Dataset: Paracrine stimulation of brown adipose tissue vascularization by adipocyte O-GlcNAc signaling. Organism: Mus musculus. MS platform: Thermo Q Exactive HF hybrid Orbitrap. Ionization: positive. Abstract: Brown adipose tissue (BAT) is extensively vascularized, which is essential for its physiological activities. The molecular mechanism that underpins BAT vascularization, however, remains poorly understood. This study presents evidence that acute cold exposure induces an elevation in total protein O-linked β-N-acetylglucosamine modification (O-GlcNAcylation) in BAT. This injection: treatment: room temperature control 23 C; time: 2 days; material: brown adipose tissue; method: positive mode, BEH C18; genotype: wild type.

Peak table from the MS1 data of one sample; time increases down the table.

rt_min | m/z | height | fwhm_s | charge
1.89 | 184.986 | 1.1e6 | 164 | -
1.89 | 143.959 | 8.8e5 | 2 | -
1.93 | 163.977 | 2.3e6 | 4 | -
1.93 | 113.964 | 2.1e6 | 46 | -
1.93 | 149.961 | 1.6e6 | 2 | -
1.93 | 114.972 | 1.4e6 | 57 | -
1.93 | 143.959 | 9.1e5 | 3 | -
1.97 | 186.957 | 5.3e5 | 62 | -
1.98 | 348.070 | 1.0e6 | 11 | -
1.98 | 190.988 | 1.0e6 | 55 | -
1.98 | 130.967 | 2.8e5 | 57 | -
1.99 | 170.982 | 7.3e5 | 101 | -
2.01 | 128.951 | 3.3e6 | 6 | 1
2.01 | 118.086 | 2.7e6 | 4 | -
2.01 | 159.969 | 2.0e6 | 16 | -
2.01 | 143.959 | 9.1e5 | 6 | -
2.04 | 149.961 | 1.8e6 | 7 | -
2.05 | 118.086 | 2.6e6 | 2 | -
2.05 | 163.977 | 2.5e6 | 7 | -
2.06 | 141.959 | 4.7e6 | 3 | -
2.08 | 149.961 | 1.8e6 | 7 | -
2.08 | 143.959 | 9.4e5 | 7 | -
2.10 | 128.951 | 3.1e6 | 4 | 1
2.10 | 98.984 | 2.4e6 | 7 | -
2.16 | 163.977 | 3.1e6 | 7 | -
2.18 | 161.970 | 6.6e5 | 37 | -
2.19 | 149.961 | 1.9e6 | 3 | -
2.19 | 159.969 | 1.8e6 | 3 | -
2.19 | 84.960 | 1.4e6 | 19 | -
2.21 | 163.977 | 3.5e6 | 3 | -
2.21 | 181.987 | 1.0e6 | 24 | -
2.21 | 153.041 | 1.0e6 | 6 | -
2.23 | 118.086 | 2.8e6 | 4 | -
2.23 | 173.981 | 5.3e5 | 96 | -
2.24 | 128.951 | 3.0e6 | 10 | -
2.24 | 113.964 | 2.2e6 | 17 | 1
2.24 | 114.972 | 1.3e6 | 31 | -
2.24 | 194.118 | 6.2e5 | 10 | -
2.24 | 102.128 | 6.1e5 | 27 | 1
2.25 | 118.086 | 2.9e6 | 9 | -
2.28 | 153.041 | 2.1e6 | 5 | 1
2.28 | 144.066 | 4.3e5 | 6 | 1
2.28 | 204.087 | 4.0e5 | 5 | 1
2.29 | 285.083 | 2.1e6 | 6 | 1
2.33 | 194.118 | 9.0e5 | 17 | 1
2.34 | 374.121 | 8.2e5 | 6 | 1
2.35 | 118.086 | 2.8e6 | 4 | -
2.35 | 143.959 | 1.1e6 | 12 | -
2.36 | 111.023 | 3.4e5 | 197 | -
2.43 | 118.086 | 2.8e6 | 7 | -
2.43 | 181.987 | 1.5e6 | 20 | 1
2.45 | 113.964 | 2.2e6 | 11 | -
2.45 | 314.091 | 1.3e6 | 3 | 2
2.46 | 84.960 | 1.7e6 | 19 | -
2.47 | 128.108 | 3.0e6 | 2 | -
2.47 | 149.961 | 2.1e6 | 16 | -
2.48 | 118.086 | 3.2e6 | 7 | -
2.49 | 121.008 | 4.2e5 | 78 | -
2.50 | 111.081 | 1.3e6 | 2 | -
2.50 | 145.955 | 5.7e5 | 59 | -
2.50 | 91.054 | 3.5e5 | 3 | -
2.51 | 149.060 | 1.3e6 | 3 | -
2.52 | 165.941 | 3.3e5 | 3 | -
2.52 | 130.965 | 2.8e5 | 281 | -
2.53 | 166.081 | 1.5e6 | 8 | -
2.53 | 240.102 | 3.2e5 | 5 | 1
2.54 | 98.984 | 1.5e6 | 2 | -
2.55 | 131.049 | 2.1e6 | 5 | -
2.55 | 281.248 | 5.8e5 | 149 | -
2.55 | 125.039 | 5.2e5 | 25 | -
2.56 | 149.961 | 2.1e6 | 6 | -
2.56 | 166.083 | 1.9e6 | 6 | -
2.56 | 73.065 | 1.7e6 | 8 | 1
2.56 | 143.959 | 1.5e6 | 9 | -
2.56 | 104.058 | 6.6e5 | 5 | -
2.56 | 499.117 | 2.9e5 | 4 | -
2.57 | 111.081 | 2.0e6 | 4 | -
2.57 | 98.984 | 1.7e6 | 19 | -
2.57 | 142.967 | 8.4e5 | 31 | -
2.57 | 287.076 | 7.9e5 | 3 | 2
2.57 | 121.008 | 5.2e5 | 237 | -
2.57 | 177.956 | 3.8e5 | 106 | -
2.57 | 166.047 | 3.7e5 | 6 | -
2.57 | 166.072 | 3.3e5 | 6 | -
2.58 | 131.951 | 1.6e6 | 11 | -
2.58 | 166.099 | 5.3e5 | 7 | 1
2.58 | 166.075 | 3.4e5 | 9 | -
2.58 | 167.084 | 1.5e6 | 5 | -
2.59 | 188.068 | 1.5e6 | 6 | 1
2.59 | 158.090 | 8.9e5 | 6 | -
2.59 | 121.078 | 7.0e5 | 6 | -
2.59 | 114.073 | 6.2e5 | 6 | -
2.59 | 176.114 | 5.6e5 | 7 | -
2.59 | 197.099 | 5.5e5 | 6 | -
2.59 | 267.098 | 4.6e5 | 4 | -
2.60 | 131.049 | 3.2e6 | 4 | 1
2.60 | 127.104 | 3.1e6 | 7 | 1
2.60 | 111.081 | 2.8e6 | 3 | -
2.60 | 149.060 | 2.8e6 | 3 | 1
2.60 | 107.049 | 1.4e6 | 8 | 1
2.60 | 140.080 | 1.0e6 | 8 | -
2.60 | 91.054 | 7.1e5 | 7 | -
2.60 | 149.003 | 4.8e5 | 310 | -
2.60 | 93.070 | 3.7e5 | 7 | -
2.60 | 331.165 | 3.6e5 | 3 | -
2.60 | 340.195 | 3.6e5 | 4 | -
2.61 | 96.961 | 7.8e5 | 9 | -
2.61 | 439.598 | 2.9e5 | 3 | -
2.61 | 165.498 | 2.8e5 | 3 | -
2.62 | 268.118 | 3.4e5 | 5 | -
2.64 | 127.050 | 7.0e5 | 4 | -
2.64 | 247.129 | 2.8e5 | 4 | -
2.65 | 114.972 | 7.5e5 | 45 | -
2.66 | 123.055 | 1.0e6 | 41 | -
2.67 | 102.970 | 2.8e5 | 67 | -
2.69 | 118.086 | 2.9e6 | 4 | -
2.69 | 149.961 | 2.6e6 | 7 | -
2.69 | 84.960 | 1.9e6 | 11 | -
2.70 | 181.987 | 1.7e6 | 8 | -
2.74 | 307.079 | 6.1e5 | 3 | 2
2.74 | 219.134 | 4.8e5 | 5 | 1
2.75 | 499.117 | 4.3e5 | 4 | 1
2.75 | 194.048 | 3.3e5 | 4 | -
2.76 | 189.124 | 9.5e5 | 5 | 1
2.77 | 299.082 | 1.4e6 | 3 | 2
2.77 | 143.959 | 1.3e6 | 6 | -
2.77 | 232.154 | 5.5e5 | 5 | 1
2.77 | 478.108 | 3.3e5 | 4 | 1
2.78 | 328.139 | 2.5e6 | 7 | 1
2.78 | 337.169 | 8.3e5 | 7 | 1
2.79 | 310.128 | 3.8e5 | 7 | 1
2.84 | 149.961 | 2.6e6 | 7 | -
2.86 | 118.086 | 3.1e6 | 18 | -
2.86 | 113.964 | 2.0e6 | 44 | -
2.86 | 143.959 | 1.3e6 | 5 | -
2.86 | 161.970 | 9.0e5 | 31 | -
2.86 | 102.970 | 3.1e5 | 31 | -
2.87 | 298.128 | 3.9e5 | 6 | 1
2.88 | 223.108 | 8.1e5 | 9 | 1
2.90 | 247.129 | 1.0e6 | 3 | 1
2.90 | 167.972 | 4.2e5 | 36 | -
2.91 | 203.139 | 4.8e5 | 5 | 1
2.93 | 115.076 | 3.7e5 | 6 | -
2.95 | 98.984 | 1.4e6 | 53 | -
2.95 | 189.124 | 1.2e6 | 6 | 1
2.96 | 143.959 | 1.3e6 | 4 | -
2.97 | 233.150 | 3.2e5 | 6 | -
3.00 | 300.084 | 2.8e5 | 8 | -
3.01 | 261.145 | 3.6e5 | 7 | 1
3.01 | 408.106 | 3.1e5 | 6 | 1
3.02 | 143.959 | 1.7e6 | 4 | -
3.02 | 319.035 | 1.3e6 | 4 | 1
3.02 | 202.108 | 9.7e5 | 4 | 1
3.02 | 461.211 | 9.2e5 | 2 | 1
3.02 | 305.056 | 7.4e5 | 4 | 1
3.02 | 320.043 | 4.8e5 | 4 | 1
3.02 | 147.547 | 4.1e5 | 4 | -
3.02 | 258.074 | 3.7e5 | 4 | -
3.02 | 184.097 | 3.6e5 | 4 | -
3.02 | 159.055 | 3.6e5 | 4 | -
3.02 | 258.065 | 3.6e5 | 4 | -
3.02 | 239.092 | 3.4e5 | 4 | -
3.02 | 226.126 | 3.3e5 | 4 | -
3.05 | 218.139 | 5.2e5 | 5 | 1
3.07 | 382.089 | 3.4e5 | 3 | -
3.08 | 149.961 | 2.7e6 | 15 | -
3.08 | 181.987 | 2.3e6 | 23 | -
3.08 | 84.960 | 2.2e6 | 21 | -
3.08 | 143.959 | 1.5e6 | 3 | -
3.08 | 125.039 | 6.6e5 | 38 | -
3.10 | 222.113 | 4.5e5 | 5 | 1
3.12 | 118.086 | 3.0e6 | 4 | -
3.13 | 116.972 | 1.2e6 | 101 | -
3.15 | 384.115 | 1.2e6 | 3 | 1
3.17 | 161.970 | 9.6e5 | 11 | -
3.18 | 149.961 | 2.8e6 | 7 | -
3.18 | 181.987 | 2.3e6 | 4 | -
3.18 | 85.065 | 3.1e5 | 4 | -
3.19 | 143.959 | 1.9e6 | 7 | -
3.19 | 150.085 | 6.6e5 | 2 | -
3.19 | 218.139 | 6.3e5 | 3 | 1
3.19 | 122.090 | 3.2e5 | 2 | -
3.20 | 118.086 | 3.4e6 | 6 | -
3.20 | 84.960 | 2.5e6 | 13 | -
3.20 | 131.951 | 2.0e6 | 56 | 1
3.20 | 100.957 | 3.8e5 | 22 | -
3.21 | 97.969 | 1.1e6 | 321 | -
3.21 | 165.107 | 1.0e6 | 2 | 1
3.21 | 136.106 | 8.8e5 | 2 | 1
3.21 | 125.986 | 4.0e5 | 3 | -
3.21 | 174.085 | 3.6e5 | 2 | -
3.22 | 419.250 | 2.5e6 | 3 | 1
3.22 | 150.085 | 2.4e6 | 2 | 1
3.22 | 135.097 | 1.8e6 | 5 | 1
3.22 | 151.091 | 1.2e6 | 4 | 1
3.22 | 372.181 | 8.9e5 | 4 | 1
3.22 | 137.112 | 8.1e5 | 4 | 1
3.22 | 232.110 | 7.4e5 | 4 | 1
3.22 | 123.097 | 6.7e5 | 3 | -
3.22 | 134.090 | 5.3e5 | 4 | -
3.22 | 133.966 | 4.8e5 | 212 | -
3.22 | 224.128 | 4.5e5 | 236 | -
3.22 | 121.082 | 2.8e5 | 3 | -
3.23 | 164.123 | 3.0e6 | 4 | 1
3.23 | 163.117 | 1.3e6 | 4 | 1
3.23 | 116.986 | 1.3e6 | 27 | -
3.23 | 165.107 | 1.2e6 | 2 | 1
3.23 | 148.106 | 1.2e6 | 3 | 1
3.23 | 122.090 | 1.1e6 | 3 | -
3.23 | 190.083 | 7.5e5 | 3 | -
3.23 | 179.123 | 6.1e5 | 4 | -
3.23 | 149.079 | 6.0e5 | 3 | -
3.23 | 226.123 | 5.5e5 | 4 | 1
3.23 | 149.112 | 4.4e5 | 4 | -
3.23 | 263.040 | 3.4e5 | 4 | -
3.23 | 121.084 | 3.3e5 | 3 | -
3.23 | 162.107 | 3.1e5 | 4 | -
3.23 | 418.243 | 3.1e5 | 3 | -
3.24 | 146.060 | 1.2e6 | 2 | 1
3.24 | 414.218 | 1.0e6 | 3 | 1
3.24 | 208.116 | 7.4e5 | 3 | 1
3.24 | 93.013 | 2.8e5 | 210 | -
3.25 | 149.961 | 2.5e6 | 3 | 1
3.25 | 144.081 | 9.1e5 | 2 | -
3.25 | 161.982 | 7.7e5 | 219 | -
3.25 | 367.150 | 4.9e5 | 4 | 1
3.25 | 160.076 | 4.8e5 | 2 | -
3.26 | 146.060 | 2.6e6 | 2 | 1
3.26 | 118.065 | 1.1e6 | 3 | 1
3.26 | 206.095 | 1.1e6 | 3 | 1
3.26 | 132.081 | 1.1e6 | 3 | -
3.26 | 214.119 | 8.6e5 | 3 | -
3.26 | 139.073 | 7.6e5 | 4 | -
3.26 | 409.187 | 5.2e5 | 2 | -
3.26 | 139.963 | 3.9e5 | 486 | -
3.27 | 159.092 | 2.7e6 | 3 | 1
3.27 | 130.065 | 1.4e6 | 3 | 1
3.27 | 170.060 | 4.6e5 | 3 | 1
3.27 | 227.079 | 4.1e5 | 4 | -
3.27 | 174.092 | 3.2e5 | 3 | -
3.27 | 221.092 | 3.1e5 | 4 | -
3.27 | 189.068 | 2.8e5 | 3 | -
3.28 | 118.086 | 3.4e6 | 5 | -
3.28 | 73.065 | 1.7e6 | 6 | -
3.28 | 194.118 | 4.9e5 | 67 | -
3.28 | 223.108 | 3.8e5 | 5 | -
3.29 | 181.987 | 2.3e6 | 7 | -
3.29 | 191.972 | 6.2e5 | 227 | 1
3.30 | 125.986 | 3.9e5 | 5 | -
3.32 | 149.961 | 2.7e6 | 5 | -
3.32 | 218.139 | 1.1e6 | 4 | 1
3.35 | 125.986 | 3.4e5 | 4 | -
3.36 | 113.964 | 1.7e6 | 152 | -
3.36 | 128.951 | 1.2e6 | 15 | -
3.36 | 228.134 | 3.8e5 | 3 | -
3.39 | 143.959 | 1.5e6 | 4 | -
3.39 | 161.970 | 9.8e5 | 3 | -
3.40 | 218.139 | 9.6e5 | 4 | -
3.43 | 118.086 | 3.1e6 | 4 | -
3.43 | 298.097 | 1.2e6 | 3 | 1
3.44 | 149.961 | 2.9e6 | 19 | -
3.44 | 84.960 | 2.5e6 | 12 | -
3.44 | 143.959 | 1.8e6 | 9 | -
3.44 | 161.970 | 1.0e6 | 9 | -
3.44 | 125.986 | 3.7e5 | 4 | -
3.48 | 281.113 | 2.3e6 | 3 | 1
3.50 | 141.959 | 4.7e6 | 3 | -
3.51 | 229.155 | 1.3e6 | 10 | 1
3.52 | 118.086 | 3.0e6 | 8 | -
3.54 | 181.987 | 2.3e6 | 12 | -
3.54 | 73.065 | 1.5e6 | 12 | -
3.55 | 192.069 | 7.0e5 | 3 | -
3.55 | 144.066 | 3.6e5 | 4 | -
3.57 | 181.987 | 2.3e6 | 4 | -
3.57 | 128.951 | 1.1e6 | 68 | -
3.57 | 163.966 | 4.3e5 | 73 | -
3.60 | 114.092 | 2.9e6 | 2 | 1
3.60 | 125.986 | 3.8e5 | 6 | -
3.61 | 116.972 | 1.4e6 | 351 | -
3.61 | 292.606 | 7.7e5 | 3 | 2
3.61 | 118.943 | 6.5e5 | 222 | -
3.61 | 206.056 | 3.8e5 | 4 | -
3.61 | 227.575 | 3.7e5 | 3 | 2
3.62 | 141.959 | 4.8e6 | 15 | -
3.62 | 149.961 | 2.9e6 | 4 | -
3.62 | 136.074 | 5.8e5 | 4 | -
3.62 | 322.192 | 3.5e5 | 4 | 2
3.63 | 84.960 | 2.5e6 | 9 | -
3.63 | 143.959 | 1.8e6 | 10 | -
3.63 | 231.170 | 6.9e5 | 4 | 1
3.63 | 174.022 | 3.0e5 | 7 | 1
3.64 | 130.159 | 2.4e6 | 2 | 1
3.65 | 231.120 | 4.5e5 | 4 | -
3.65 | 209.139 | 2.7e5 | 4 | -
3.66 | 118.086 | 3.1e6 | 8 | -
3.66 | 149.961 | 2.8e6 | 5 | -
3.67 | 115.076 | 4.1e6 | 2 | 1
3.68 | 137.058 | 1.1e6 | 4 | 1
3.68 | 97.065 | 2.8e5 | 4 | -
3.69 | 132.958 | 1.6e6 | 54 | -
3.69 | 286.176 | 4.8e5 | 6 | 1
3.70 | 91.039 | 1.1e6 | 33 | -
3.72 | 73.065 | 2.3e6 | 4 | -
3.74 | 181.987 | 2.4e6 | 35 | 1
3.76 | 118.086 | 3.0e6 | 9 | -
3.76 | 73.065 | 2.3e6 | 13 | -
3.77 | 172.977 | 3.6e6 | 25 | -
3.77 | 84.960 | 2.5e6 | 7 | -
3.77 | 143.959 | 1.7e6 | 6 | -
3.77 | 131.951 | 1.3e6 | 4 | 1
3.77 | 161.970 | 1.0e6 | 16 | -
3.78 | 105.935 | 5.9e5 | 192 | -
3.78 | 89.940 | 4.5e5 | 126 | -
3.80 | 132.958 | 1.7e6 | 6 | -
3.80 | 344.181 | 3.2e5 | 4 | 1
3.81 | 125.986 | 3.5e5 | 9 | -
3.82 | 261.145 | 6.2e5 | 3 | 1
3.82 | 320.124 | 3.3e5 | 3 | -
3.84 | 98.984 | 9.9e5 | 105 | -
3.84 | 422.232 | 3.1e5 | 3 | 2
3.85 | 73.065 | 2.5e6 | 2 | -
3.85 | 132.958 | 1.8e6 | 6 | -
3.85 | 159.969 | 1.4e6 | 19 | -
3.85 | 164.977 | 3.0e5 | 212 | -
3.87 | 90.948 | 6.1e5 | 220 | -
3.90 | 172.007 | 4.7e6 | 4 | 1
3.90 | 116.986 | 1.3e6 | 44 | -
3.90 | 193.988 | 1.0e6 | 4 | 1
3.90 | 153.996 | 4.5e5 | 3 | -
3.90 | 186.022 | 3.0e5 | 4 | -
3.91 | 252.123 | 1.4e6 | 2 | 1
3.91 | 358.197 | 4.5e5 | 4 | 1
3.91 | 163.965 | 4.4e5 | 211 | -
3.91 | 261.153 | 4.2e5 | 3 | -
3.91 | 164.980 | 4.2e5 | 207 | -
3.92 | 84.960 | 2.6e6 | 5 | -
3.92 | 161.970 | 1.0e6 | 8 | -
3.93 | 118.086 | 3.0e6 | 12 | -
3.93 | 73.065 | 2.8e6 | 9 | -
3.94 | 292.196 | 3.7e5 | 4 | 1
3.96 | 84.960 | 2.7e6 | 4 | -
3.97 | 378.166 | 3.1e5 | 3 | -
3.98 | 288.170 | 5.1e5 | 4 | 1
3.98 | 449.203 | 2.8e5 | 3 | 1
4.00 | 141.959 | 4.6e6 | 3 | -
4.00 | 116.986 | 1.3e6 | 2 | -
4.00 | 118.968 | 5.6e5 | 389 | -
4.04 | 141.959 | 4.6e6 | 6 | -
4.04 | 132.958 | 1.9e6 | 8 | -
4.04 | 116.986 | 1.4e6 | 3 | -
4.06 | 160.133 | 3.1e5 | 4 | -
4.08 | 118.086 | 3.1e6 | 12 | -
4.08 | 235.181 | 6.5e5 | 4 | 1
4.08 | 322.095 | 3.2e5 | 3 | -
4.09 | 252.123 | 1.4e6 | 3 | 1
4.09 | 261.153 | 4.5e5 | 3 | -
4.11 | 73.065 | 2.9e6 | 4 | -
4.11 | 91.039 | 1.2e6 | 19 | -
4.12 | 132.958 | 2.0e6 | 5 | -
4.12 | 143.959 | 1.9e6 | 13 | -
4.12 | 87.081 | 1.4e6 | 7 | -
4.13 | 320.160 | 7.3e5 | 4 | 1
4.13 | 125.986 | 3.9e5 | 22 | -
4.14 | 131.951 | 1.4e6 | 93 | 1
4.14 | 387.224 | 3.2e5 | 4 | 1
4.15 | 116.986 | 1.4e6 | 6 | -
4.15 | 119.951 | 4.9e5 | 229 | -
4.15 | 435.188 | 4.4e5 | 4 | 1
4.16 | 159.969 | 1.4e6 | 7 | -
4.17 | 73.065 | 2.9e6 | 4 | -
4.17 | 87.081 | 1.7e6 | 7 | -
4.17 | 91.039 | 1.2e6 | 7 | -
4.18 | 149.961 | 2.6e6 | 4 | -
4.18 | 228.134 | 1.5e6 | 3 | 1
4.19 | 84.960 | 2.9e6 | 5 | -
4.19 | 132.958 | 2.0e6 | 4 | -
4.20 | 211.144 | 4.3e5 | 3 | 1
4.21 | 245.186 | 4.4e5 | 3 | 1
4.24 | 73.065 | 2.8e6 | 2 | -
4.24 | 84.960 | 2.7e6 | 2 | -
4.24 | 149.024 | 1.4e6 | 5 | -
4.25 | 113.096 | 8.7e5 | 2 | -
4.26 | 194.081 | 8.0e5 | 4 | 1
4.27 | 172.977 | 2.7e6 | 13 | -
4.29 | 135.044 | 1.5e6 | 3 | 1
4.29 | 95.086 | 6.0e5 | 7 | -
4.30 | 113.096 | 2.5e6 | 5 | 1
4.30 | 153.089 | 1.2e6 | 6 | 1
4.33 | 84.960 | 2.9e6 | 6 | -
4.33 | 181.987 | 2.3e6 | 115 | -
4.33 | 176.128 | 7.6e5 | 9 | 1
4.33 | 125.986 | 3.6e5 | 5 | -
4.33 | 198.110 | 3.2e5 | 8 | -
4.35 | 377.145 | 2.7e6 | 3 | 1
4.35 | 132.958 | 2.1e6 | 14 | -
4.35 | 116.986 | 1.6e6 | 10 | -
4.35 | 167.034 | 8.7e5 | 10 | 1
4.35 | 332.589 | 4.8e5 | 15 | -
4.37 | 189.016 | 7.4e5 | 9 | -
4.37 | 125.986 | 3.4e5 | 2 | -
